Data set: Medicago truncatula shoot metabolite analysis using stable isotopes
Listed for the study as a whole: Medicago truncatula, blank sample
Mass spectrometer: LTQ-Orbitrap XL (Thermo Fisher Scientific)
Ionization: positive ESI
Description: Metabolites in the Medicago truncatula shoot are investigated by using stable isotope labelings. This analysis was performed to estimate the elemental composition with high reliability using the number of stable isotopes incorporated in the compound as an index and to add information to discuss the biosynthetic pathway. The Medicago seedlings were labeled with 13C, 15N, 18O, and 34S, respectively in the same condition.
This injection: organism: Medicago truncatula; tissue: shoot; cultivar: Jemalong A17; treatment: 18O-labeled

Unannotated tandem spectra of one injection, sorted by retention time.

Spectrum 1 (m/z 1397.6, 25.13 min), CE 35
(1240.8,100.0) (1365.6,59.2) (986.7,50.7)

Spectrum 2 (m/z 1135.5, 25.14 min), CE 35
(473.3,100.0) (665.1,63.2) (895.3,42.6) (501.2,37.9) (988.7,34.4) (694.7,34.1) (1002.8,34.0) (519.2,29.3) (518.6,24.4) (896.4,23.7) (618.8,18.8) (677.4,17.9) (454.9,17.4) (633.3,16.2) (840.7,15.2) (484.8,13.9) (954.5,13.3) (970.7,13.2)

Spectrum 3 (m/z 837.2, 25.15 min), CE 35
(273.2,100.0) (389.1,46.2) (449.2,29.5) (296.2,14.1) (387.1,6.7) (388.2,6.2) (274.2,6.2) (271.1,6.0) (371.2,5.5) (625.1,4.1) (275.2,2.8) (272.2,2.5) (448.3,2.5) (450.2,2.3) (294.2,2.1) (390.3,2.0)

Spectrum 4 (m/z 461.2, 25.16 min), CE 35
(213.2,100.0) (193.1,47.9) (441.1,23.1) (443.1,15.9) (211.1,10.0) (425.2,8.3) (153.2,7.8) (423.1,5.6) (163.3,5.3) (173.1,4.8) (417.3,4.6) (191.2,4.4) (147.1,3.7) (151.1,2.4) (399.2,2.4) (133.1,2.2) (149.2,2.1)

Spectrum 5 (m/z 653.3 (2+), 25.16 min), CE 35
(895.3,100.0) (1027.4,33.3) (587.3,12.9) (394.1,12.8) (621.2,7.8) (635.3,7.6) (787.1,6.5) (514.3,6.5) (1173.3,5.9) (572.2,4.9) (484.2,4.9) (448.3,4.6) (849.4,4.4) (991.2,4.1) (877.4,3.7) (805.3,3.3) (466.2,3.0) (622.2,3.0)

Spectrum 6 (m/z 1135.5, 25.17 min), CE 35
(898.7,100.0) (933.2,84.2) (907.6,78.6) (621.5,76.7) (1091.8,73.8) (638.5,72.9) (864.6,72.1) (678.2,66.7) (898.0,59.5) (960.4,57.0) (485.1,56.3) (1047.2,49.1) (868.7,46.4) (479.3,42.3) (1092.5,40.2) (706.1,38.9) (913.6,36.4) (863.1,35.1)

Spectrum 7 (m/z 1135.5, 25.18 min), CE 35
(473.2,100.0) (895.3,88.5) (665.1,83.3) (519.2,73.9) (988.9,55.0) (455.1,44.7) (840.8,36.2) (694.7,35.1) (631.0,32.8) (501.4,30.5) (437.1,24.1) (633.2,23.6) (896.4,23.1) (647.4,21.6) (822.9,19.5) (1002.5,19.2) (856.7,19.0) (677.1,17.5)

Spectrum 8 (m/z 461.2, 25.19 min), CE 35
(213.1,100.0) (441.0,96.5) (193.2,54.3) (443.1,23.3) (425.1,17.5) (423.2,12.5) (442.5,12.4) (211.1,10.7) (153.0,9.4) (417.4,7.1) (173.2,5.7) (147.2,5.7) (191.2,5.5) (133.0,5.2) (163.1,4.5) (231.1,3.0) (399.2,2.9) (405.2,2.8)

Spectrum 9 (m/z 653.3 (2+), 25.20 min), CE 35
(895.3,100.0) (1027.3,36.2) (587.3,15.6) (635.1,10.8) (394.2,10.6) (621.4,8.0) (787.2,6.5) (514.4,6.5) (893.4,5.1) (484.3,5.1) (1173.3,4.7) (991.3,4.4) (572.3,4.3) (448.4,3.8) (377.3,3.6) (805.1,3.4) (453.3,2.9) (609.4,2.8)

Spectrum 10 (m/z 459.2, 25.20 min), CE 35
(211.2,100.0) (441.1,75.9) (439.1,66.5) (191.1,57.2) (415.3,51.7) (193.2,19.4) (423.1,15.5) (421.1,9.9) (163.1,6.8) (296.4,6.5) (173.2,6.5) (297.3,6.1) (448.3,5.7) (397.0,5.3) (413.2,5.1) (403.3,4.6) (378.5,4.1) (437.2,4.0)

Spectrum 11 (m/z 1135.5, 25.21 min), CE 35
(926.4,100.0) (930.0,67.8) (1092.6,62.9) (889.6,54.7) (958.8,46.1) (545.2,44.2) (924.4,43.1) (898.5,41.4) (1116.4,38.4) (1120.9,37.4) (1036.7,34.8) (1087.8,34.2) (1067.3,34.0) (1119.4,32.2) (897.4,31.7) (637.0,30.4) (960.5,29.8) (557.5,28.9)

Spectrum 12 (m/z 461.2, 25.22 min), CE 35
(441.1,100.0) (193.1,44.7) (440.3,27.8) (213.3,24.7) (442.1,18.0) (423.1,17.3) (443.0,17.0) (425.1,11.8) (211.1,10.6) (212.6,10.2) (191.2,8.1) (422.4,5.6) (133.1,4.7) (192.2,4.4) (439.2,4.1) (424.0,4.0) (404.9,2.5) (399.2,2.3)

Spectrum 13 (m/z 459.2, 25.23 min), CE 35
(415.3,100.0) (439.2,36.7) (441.2,35.5) (191.2,16.1) (211.2,13.3) (423.2,12.4) (373.4,10.8) (427.0,9.9) (421.6,8.9) (411.5,8.5) (413.2,7.3) (377.2,6.6) (301.3,6.1) (277.1,5.9) (193.3,5.4) (299.8,5.4) (283.3,5.4) (297.4,5.1)

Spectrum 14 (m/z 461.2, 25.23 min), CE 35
(442.0,100.0) (430.2,30.2) (194.3,25.5) (213.2,24.5) (443.8,22.9) (315.2,21.3) (214.2,20.2) (444.5,18.2) (193.1,16.4) (418.3,14.5) (424.2,13.7) (426.2,11.3) (406.2,9.4) (446.3,8.5) (445.6,7.5) (447.7,7.0) (317.3,7.0) (381.1,5.6)

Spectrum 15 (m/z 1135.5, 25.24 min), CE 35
(897.5,100.0) (1047.2,59.9) (959.6,24.9) (895.4,22.7) (1115.1,20.5) (925.1,20.4) (894.2,19.8) (1103.3,17.3) (957.3,17.1) (637.5,16.7) (798.8,15.9) (955.6,15.8) (842.8,15.1) (619.0,14.3) (885.5,14.0) (789.7,13.9) (691.4,13.6) (915.2,13.0)

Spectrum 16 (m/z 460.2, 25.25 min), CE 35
(442.3,100.0) (416.2,78.4) (440.4,66.3) (428.3,54.9) (441.4,39.9) (413.5,27.4) (211.6,26.1) (439.5,25.0) (450.0,20.4) (372.4,19.1) (201.2,19.0) (443.4,18.1) (424.1,17.4) (414.4,16.4) (246.4,15.2) (245.4,14.5) (409.7,14.3) (400.3,13.7)

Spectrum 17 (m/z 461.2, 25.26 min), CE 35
(441.1,100.0) (193.2,41.3) (440.3,31.8) (213.2,30.1) (423.1,17.9) (443.0,15.4) (442.2,13.2) (425.1,7.6) (211.1,6.5) (422.4,5.7) (191.2,5.4) (133.1,5.0) (192.3,4.9) (439.5,4.5) (424.3,4.3) (212.1,4.1) (175.3,3.0) (135.2,2.9)

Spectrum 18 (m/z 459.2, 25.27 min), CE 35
(415.4,100.0) (441.5,31.2) (439.6,28.6) (373.5,20.4) (440.9,18.8) (297.5,14.7) (210.7,11.9) (450.3,11.6) (211.4,11.1) (442.3,9.9) (295.4,9.0) (411.2,8.7) (191.2,7.9) (299.0,7.9) (361.2,7.0) (421.3,7.0) (395.3,6.8) (401.3,6.8)

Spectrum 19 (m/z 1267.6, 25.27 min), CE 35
(1091.6,100.0) (565.2,43.2) (1090.8,23.3) (725.4,8.3) (1135.7,5.6) (547.4,4.9) (1117.7,3.6) (1235.2,3.6) (1105.6,2.3) (566.5,2.1)

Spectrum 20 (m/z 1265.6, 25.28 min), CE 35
(1089.5,100.0) (565.3,44.1) (1088.4,15.4) (723.6,9.4) (1025.5,7.4) (1087.3,5.3) (1103.2,5.2) (715.7,4.0) (722.3,3.9) (721.4,3.5) (657.8,3.4) (517.0,2.9) (1027.5,2.5) (940.5,2.4) (895.3,2.1) (1060.4,2.0)

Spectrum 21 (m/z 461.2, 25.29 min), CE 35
(442.1,100.0) (214.1,90.4) (444.0,71.2) (213.2,51.4) (426.1,39.5) (194.1,34.3) (193.2,31.1) (315.3,29.3) (423.9,19.4) (441.5,16.1) (175.2,12.3) (176.2,12.2) (195.1,11.0) (196.2,9.4) (414.4,8.6) (411.3,7.7) (430.3,7.6) (338.2,6.3)

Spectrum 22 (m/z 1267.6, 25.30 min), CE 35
(565.2,100.0) (1091.5,82.2) (677.1,54.0) (852.4,52.3) (1092.6,41.7) (1089.5,39.2) (1090.6,31.3) (481.3,28.2) (531.1,27.3) (676.4,22.4) (984.4,22.0) (706.9,20.7) (851.1,17.3) (566.3,16.3) (675.5,15.7) (461.3,15.6) (674.6,14.2) (511.3,12.7)

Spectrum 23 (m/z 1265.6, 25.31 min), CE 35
(1089.6,100.0) (565.2,75.6) (1088.5,25.7) (1087.3,8.2) (567.3,6.5) (566.1,5.2) (1086.6,4.5) (1246.7,4.0) (847.4,3.8) (723.5,3.7) (659.2,3.6) (957.5,3.6) (1189.5,3.0) (1220.4,2.3) (814.6,2.2) (1010.4,2.2) (1026.1,2.2)

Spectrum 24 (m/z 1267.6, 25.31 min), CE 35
(1091.5,100.0) (565.3,64.7) (1092.6,51.3) (566.3,16.1) (725.4,7.5) (567.3,6.9) (1255.0,3.5) (433.3,2.5) (726.5,2.3) (1089.6,2.3)

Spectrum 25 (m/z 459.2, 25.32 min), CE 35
(441.0,100.0) (211.2,89.9) (439.1,65.2) (193.2,30.3) (423.1,29.9) (175.3,24.1) (415.2,15.4) (191.2,15.1) (413.1,8.4) (421.4,8.4) (184.1,7.9) (135.2,7.7) (327.4,6.6) (230.9,6.3) (192.6,6.2) (419.2,5.4) (449.2,5.3) (392.8,5.1)

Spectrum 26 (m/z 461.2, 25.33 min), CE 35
(213.2,100.0) (443.2,42.0) (441.2,26.3) (425.2,23.3) (175.3,22.2) (193.1,19.0) (135.1,16.6) (195.1,14.3) (442.5,5.5) (417.2,4.4) (423.0,3.6) (211.2,3.4) (413.2,3.4) (187.1,3.1) (133.2,2.9) (231.0,2.9) (411.4,2.7) (255.2,2.5)

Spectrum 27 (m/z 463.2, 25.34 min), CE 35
(215.1,100.0) (195.1,43.8) (213.1,32.7) (175.1,29.3) (214.2,21.2) (442.3,19.4) (427.1,18.9) (135.2,15.5) (445.1,12.9) (443.3,9.4) (193.1,9.1) (426.3,8.0) (441.4,6.6) (133.0,6.3) (194.2,6.3) (444.3,5.7) (425.4,4.1) (176.2,3.9)

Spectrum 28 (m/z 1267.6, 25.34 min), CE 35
(1091.6,100.0) (565.2,99.0) (1090.8,29.1) (725.4,10.7) (567.3,7.3) (1089.7,5.3) (724.1,4.2) (433.2,4.1) (1105.5,4.1) (566.3,3.8) (549.2,3.5) (1249.4,2.5)

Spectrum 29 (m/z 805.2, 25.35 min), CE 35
(273.2,100.0) (357.2,40.4) (449.1,31.8) (264.1,8.6) (271.1,8.3) (272.1,4.8) (274.2,4.5) (355.1,4.3) (339.1,4.0) (356.3,3.8) (275.2,3.3) (450.2,2.5) (303.3,2.2)

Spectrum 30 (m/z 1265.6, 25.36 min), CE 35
(565.3,100.0) (1089.6,67.1) (723.4,10.3) (567.4,9.1) (1088.9,7.6) (566.4,5.8) (501.2,5.2) (1059.7,4.3) (1242.8,4.2) (1087.7,3.6) (957.4,3.5) (583.4,3.3) (976.9,2.6) (1063.7,2.3) (845.6,2.1)

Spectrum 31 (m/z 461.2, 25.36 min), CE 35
(213.2,100.0) (443.2,24.6) (425.3,21.7) (193.2,20.9) (175.3,20.5) (441.2,18.0) (195.2,17.7) (135.2,12.2) (211.1,4.5) (133.1,4.0) (417.3,3.4) (423.1,3.0) (442.5,2.8) (399.1,2.7) (424.7,2.7) (187.2,2.6) (413.3,2.1)

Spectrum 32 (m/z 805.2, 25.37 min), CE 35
(273.1,100.0) (357.1,37.4) (449.1,31.2) (271.1,21.8) (355.1,16.5) (274.2,10.7) (264.1,8.6) (447.1,7.2) (450.2,5.3) (358.3,5.1) (356.2,4.2) (275.2,3.3) (262.1,3.2) (303.1,2.9) (339.2,2.7)

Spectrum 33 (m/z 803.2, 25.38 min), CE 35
(273.1,100.0) (271.1,60.4) (355.1,47.8) (449.3,32.4) (357.2,27.7) (447.1,20.6) (262.2,9.5) (264.2,5.9) (337.1,4.5) (339.2,3.7) (275.2,3.6) (448.6,3.6) (301.2,3.0) (627.2,2.6) (356.2,2.6)

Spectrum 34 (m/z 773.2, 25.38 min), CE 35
(273.1,100.0) (325.1,35.8) (449.2,33.0) (271.1,13.9) (307.0,3.3) (324.5,2.7) (323.1,2.2) (261.1,2.0)

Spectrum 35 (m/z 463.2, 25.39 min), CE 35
(215.1,100.0) (195.1,35.4) (175.2,25.9) (427.2,23.8) (445.1,15.4) (213.1,13.4) (135.1,12.5) (443.2,7.8) (193.2,4.4) (444.4,4.0) (133.1,3.0) (442.4,2.5) (425.2,2.4) (187.0,2.3)

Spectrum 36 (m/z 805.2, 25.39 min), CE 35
(273.1,100.0) (274.1,55.7) (357.1,43.0) (450.2,31.5) (358.3,27.5) (449.2,20.0) (264.1,6.5) (271.2,5.1) (339.0,4.4) (275.2,4.0) (265.3,4.0) (340.1,3.2) (355.1,3.0)

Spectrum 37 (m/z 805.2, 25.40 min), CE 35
(273.1,100.0) (357.1,37.5) (449.2,27.9) (271.1,20.7) (355.1,16.5) (274.2,11.3) (264.2,8.0) (447.1,6.4) (356.4,5.9) (450.3,5.7) (358.2,5.1) (339.2,3.4) (448.5,3.1) (275.1,3.1) (303.2,2.8) (262.3,2.3)

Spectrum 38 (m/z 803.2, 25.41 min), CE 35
(273.1,100.0) (271.1,61.3) (355.2,41.0) (449.1,29.1) (357.3,23.8) (447.1,21.1) (262.1,8.7) (356.6,6.4) (337.1,5.5) (264.1,4.4) (275.2,4.3) (301.1,3.0) (319.0,2.2)

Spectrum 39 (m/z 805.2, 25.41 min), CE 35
(273.1,100.0) (274.1,58.9) (357.1,49.3) (358.2,33.1) (449.1,26.6) (450.2,22.7) (264.1,10.2) (271.1,5.7) (265.2,4.1) (275.1,4.1) (303.2,3.9) (339.0,3.8) (340.1,3.6) (451.2,2.9) (355.2,2.8)

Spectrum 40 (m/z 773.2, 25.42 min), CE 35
(273.1,100.0) (325.1,38.4) (449.1,37.5) (271.2,13.2) (307.0,3.7) (323.2,2.2) (274.2,2.2)

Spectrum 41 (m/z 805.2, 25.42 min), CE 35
(273.1,100.0) (274.2,36.5) (357.2,33.9) (449.1,21.2) (358.2,18.8) (451.2,16.0) (275.1,14.3) (359.1,13.2) (450.2,12.0) (264.1,6.3) (265.1,3.5) (271.1,3.1) (338.9,2.6) (356.3,2.1)

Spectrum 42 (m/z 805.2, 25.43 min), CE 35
(273.1,100.0) (357.1,37.9) (449.1,30.9) (271.1,18.6) (355.1,15.3) (274.2,11.1) (264.2,6.9) (447.2,5.5) (450.2,4.9) (358.1,4.6) (356.2,4.1) (339.2,3.7) (275.2,2.7) (262.1,2.7) (303.1,2.5)

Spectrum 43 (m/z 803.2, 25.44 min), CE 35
(273.1,100.0) (271.2,60.7) (355.1,42.2) (449.1,31.2) (357.2,28.0) (447.1,19.6) (262.0,10.1) (264.1,4.9) (301.1,4.0) (337.1,3.7) (275.1,3.2) (272.1,2.9) (339.1,2.9) (293.2,2.3) (627.2,2.1)

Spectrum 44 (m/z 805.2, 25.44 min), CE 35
(273.1,100.0) (274.1,55.6) (357.1,39.6) (358.2,30.8) (450.2,20.2) (449.2,19.5) (264.2,8.6) (265.2,5.5) (271.2,5.1) (355.1,3.5) (340.1,3.4) (275.1,2.9) (303.1,2.3) (339.2,2.3)

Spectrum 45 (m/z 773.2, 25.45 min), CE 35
(273.2,100.0) (325.1,35.8) (449.2,32.3) (271.1,10.0) (307.2,3.8) (272.3,3.7) (243.1,2.3)

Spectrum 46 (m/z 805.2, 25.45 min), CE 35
(273.1,100.0) (357.1,32.8) (274.2,26.9) (449.1,19.3) (359.2,18.5) (358.2,16.4) (275.2,14.8) (451.2,14.0) (450.1,9.3) (264.3,8.9) (339.0,4.6) (265.2,4.1) (271.1,2.9)

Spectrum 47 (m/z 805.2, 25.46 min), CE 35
(273.2,100.0) (357.1,40.4) (449.2,29.9) (271.1,21.8) (355.1,17.6) (274.2,10.7) (264.0,7.3) (447.1,5.8) (450.2,5.2) (272.2,4.7) (358.2,4.7) (275.2,3.3) (339.2,2.9) (303.1,2.5) (262.1,2.4) (451.3,2.2)

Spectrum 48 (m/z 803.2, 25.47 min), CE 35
(273.2,100.0) (271.1,64.6) (355.1,43.7) (449.2,34.0) (357.2,26.5) (447.1,18.8) (262.3,7.6) (272.3,6.1) (264.1,5.9) (337.0,5.4) (275.2,3.8) (356.3,3.4) (301.1,2.8) (627.4,2.7) (293.1,2.6) (339.2,2.2)

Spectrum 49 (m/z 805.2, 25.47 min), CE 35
(273.1,100.0) (274.1,51.1) (357.1,48.3) (358.2,27.2) (449.2,24.8) (450.2,22.5) (264.1,9.9) (265.2,4.9) (271.1,4.0) (339.0,3.5) (340.2,3.3) (303.1,2.9) (355.1,2.3) (275.2,2.0)

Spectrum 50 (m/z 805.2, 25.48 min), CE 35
(273.1,100.0) (357.1,46.0) (274.1,39.8) (449.2,21.4) (358.1,21.1) (450.2,16.8) (359.1,16.1) (451.2,14.2) (275.1,13.8) (264.1,11.2) (271.2,4.3) (339.2,3.9) (265.2,3.6) (340.3,2.3) (303.2,2.1)

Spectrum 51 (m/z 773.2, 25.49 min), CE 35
(273.1,100.0) (325.1,38.8) (449.1,34.7) (271.1,13.7) (274.2,2.9) (307.0,2.6) (289.0,2.6)

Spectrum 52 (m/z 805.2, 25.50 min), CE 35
(273.1,100.0) (357.0,41.2) (449.1,33.2) (271.1,18.4) (355.2,14.6) (274.1,9.9) (264.1,8.2) (447.1,7.3) (450.2,4.8) (358.1,4.4) (275.1,3.8) (339.2,3.6) (303.2,2.4) (262.2,2.2)

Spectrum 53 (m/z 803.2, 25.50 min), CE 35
(273.1,100.0) (271.1,64.0) (355.1,53.8) (449.3,37.2) (357.1,31.3) (447.2,20.5) (262.1,8.2) (272.5,6.9) (275.2,4.7) (264.3,4.3) (337.1,3.9) (339.0,3.8) (448.7,3.7) (301.2,3.3) (353.2,2.4) (785.4,2.2)

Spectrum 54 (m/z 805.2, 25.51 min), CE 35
(273.2,100.0) (274.1,59.6) (357.1,43.4) (358.1,31.7) (450.3,29.5) (449.3,26.8) (265.2,7.0) (264.2,6.7) (340.2,5.2) (271.2,5.2) (339.2,5.1) (303.0,4.2) (275.2,3.7) (355.2,3.5) (272.2,3.4) (452.2,2.8) (630.2,2.3)

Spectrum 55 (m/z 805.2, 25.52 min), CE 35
(273.2,100.0) (357.1,31.5) (274.2,22.5) (359.1,17.4) (451.2,15.9) (275.1,14.0) (449.2,12.4) (358.2,11.4) (450.2,8.3) (264.1,7.8) (339.1,4.0) (271.2,3.1) (265.0,3.0) (341.1,2.0)

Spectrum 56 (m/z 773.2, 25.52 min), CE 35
(273.2,100.0) (325.2,32.9) (449.3,28.2) (271.1,11.6) (324.6,6.0) (448.6,3.7) (272.3,3.3) (307.1,2.5) (274.3,2.2)

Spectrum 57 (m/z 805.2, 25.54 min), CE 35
(273.1,100.0) (357.1,34.9) (449.1,30.0) (271.2,22.1) (355.0,16.5) (274.1,10.2) (264.0,7.1) (356.4,5.6) (447.2,5.5) (450.2,5.3) (358.1,4.3) (339.1,4.2) (275.2,2.9) (262.2,2.3) (303.1,2.2)

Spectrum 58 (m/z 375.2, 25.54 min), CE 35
(357.0,100.0) (253.1,78.3) (235.1,57.4) (271.1,40.7) (356.4,15.2) (339.0,12.2) (355.5,2.6) (338.2,2.3) (217.2,2.2)

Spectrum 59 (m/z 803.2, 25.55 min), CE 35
(273.2,100.0) (271.1,66.0) (355.1,43.1) (449.2,34.4) (357.1,27.2) (447.2,18.8) (262.2,9.1) (272.6,6.1) (264.2,5.4) (448.6,4.2) (301.2,3.8) (337.1,3.7) (275.3,3.2) (338.9,2.9) (785.3,2.7) (303.1,2.3)

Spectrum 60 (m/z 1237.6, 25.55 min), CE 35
(1175.5,100.0) (1193.8,81.4) (1192.7,80.9) (633.6,78.6) (1220.8,74.5) (753.3,71.8) (1217.4,64.7) (1216.6,56.2) (1174.5,49.9) (709.7,46.7) (827.3,42.3) (650.6,42.2) (707.7,37.5) (953.6,36.0) (733.0,30.2) (484.4,29.0) (1173.1,26.1) (708.7,25.8)
